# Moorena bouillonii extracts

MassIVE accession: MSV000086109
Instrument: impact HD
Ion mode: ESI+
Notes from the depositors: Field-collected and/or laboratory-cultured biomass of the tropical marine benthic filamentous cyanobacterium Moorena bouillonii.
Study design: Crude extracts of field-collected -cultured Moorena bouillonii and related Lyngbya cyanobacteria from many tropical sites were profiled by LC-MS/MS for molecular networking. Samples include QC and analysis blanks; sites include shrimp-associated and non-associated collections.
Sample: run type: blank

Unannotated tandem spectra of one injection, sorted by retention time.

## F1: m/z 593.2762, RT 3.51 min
331.2036; 7,
473.2329; 3,
531.2551; 11,
532.2560; 5,
533.2516; 17,
534.2575; 7,
591.4383; 4,
593.2748; 100

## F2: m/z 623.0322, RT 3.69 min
289.9321; 4,
331.9444; 10,
351.9521; 7,
353.9459; 4,
393.9640; 18,
413.9706; 11,
415.9664; 10,
455.9822; 16,
457.9796; 5,
475.9897; 18,
477.9857; 30,
540.0042; 79,
541.0073; 11,
558.0153; 25,
623.0315; 100

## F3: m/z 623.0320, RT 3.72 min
289.9317; 5,
331.9446; 10,
351.9511; 6,
353.9454; 4,
373.9574; 4,
393.9642; 18,
413.9711; 12,
415.9670; 11,
455.9825; 15,
457.9786; 5,
475.9899; 16,
477.9856; 30,
478.9837; 4,
540.0040; 81,
541.0068; 10,
558.0151; 26,
623.0319; 100

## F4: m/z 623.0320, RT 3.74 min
289.9319; 5,
331.9439; 9,
351.9518; 7,
393.9638; 20,
413.9716; 12,
415.9671; 12,
455.9834; 16,
457.9791; 5,
475.9899; 18,
477.9854; 31,
478.9853; 5,
540.0042; 83,
541.0060; 10,
558.0150; 27,
559.0163; 4,
623.0317; 100

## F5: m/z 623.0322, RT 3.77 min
289.9310; 4,
331.9445; 9,
351.9521; 7,
353.9475; 4,
393.9634; 17,
413.9705; 11,
415.9668; 10,
455.9833; 15,
457.9796; 4,
475.9892; 18,
477.9855; 29,
478.9830; 4,
540.0038; 79,
541.0060; 9,
558.0150; 24,
623.0316; 100

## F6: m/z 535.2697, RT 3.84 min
89.0273; 4,
221.1012; 4,
235.1160; 4,
435.2474; 10,
447.2079; 6,
448.2533; 4,
506.2297; 6,
507.2720; 11,
508.2751; 4,
532.3856; 14,
532.8667; 4,
533.2567; 18,
533.3419; 12,
533.3975; 13,
533.4483; 6,
535.2684; 100

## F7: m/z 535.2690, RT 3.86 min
105.0420; 4,
221.0158; 3,
291.2230; 3,
435.2440; 4,
447.2088; 3,
506.2350; 3,
507.2715; 8,
508.2817; 4,
532.2811; 3,
532.3882; 10,
532.8605; 3,
533.2565; 5,
533.3455; 5,
533.3878; 9,
535.2687; 100

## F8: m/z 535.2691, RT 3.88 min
105.0419; 4,
284.9981; 4,
447.2148; 3,
506.2280; 5,
507.2718; 9,
508.2819; 6,
515.2343; 3,
532.3878; 24,
533.2562; 7,
533.3206; 3,
533.3683; 7,
533.4246; 5,
535.2692; 100

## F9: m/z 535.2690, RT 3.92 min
436.2525; 3,
447.2120; 5,
448.2171; 3,
507.2711; 10,
508.2759; 3,
532.3911; 19,
533.2537; 9,
533.3221; 4,
533.3914; 15,
535.2701; 100

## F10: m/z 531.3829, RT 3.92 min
105.0450; 3,
227.1100; 4,
435.2583; 3,
447.2209; 3,
507.2765; 7,
529.2701; 4,
529.3943; 5,
531.3845; 100

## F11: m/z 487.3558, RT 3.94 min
79.0222; 3,
113.0315; 3,
133.0786; 3,
263.0353; 5,
419.1761; 3,
437.1826; 4,
454.1668; 3,
485.2568; 3,
485.3237; 6,
485.3700; 3,
487.3589; 100

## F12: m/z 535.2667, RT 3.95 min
105.0414; 4,
179.0824; 3,
433.1971; 4,
435.2521; 7,
447.2167; 4,
461.2200; 3,
462.2337; 3,
507.2780; 8,
508.2933; 4,
532.3896; 13,
532.8528; 3,
533.2557; 11,
533.3420; 5,
533.3879; 12,
535.2679; 100
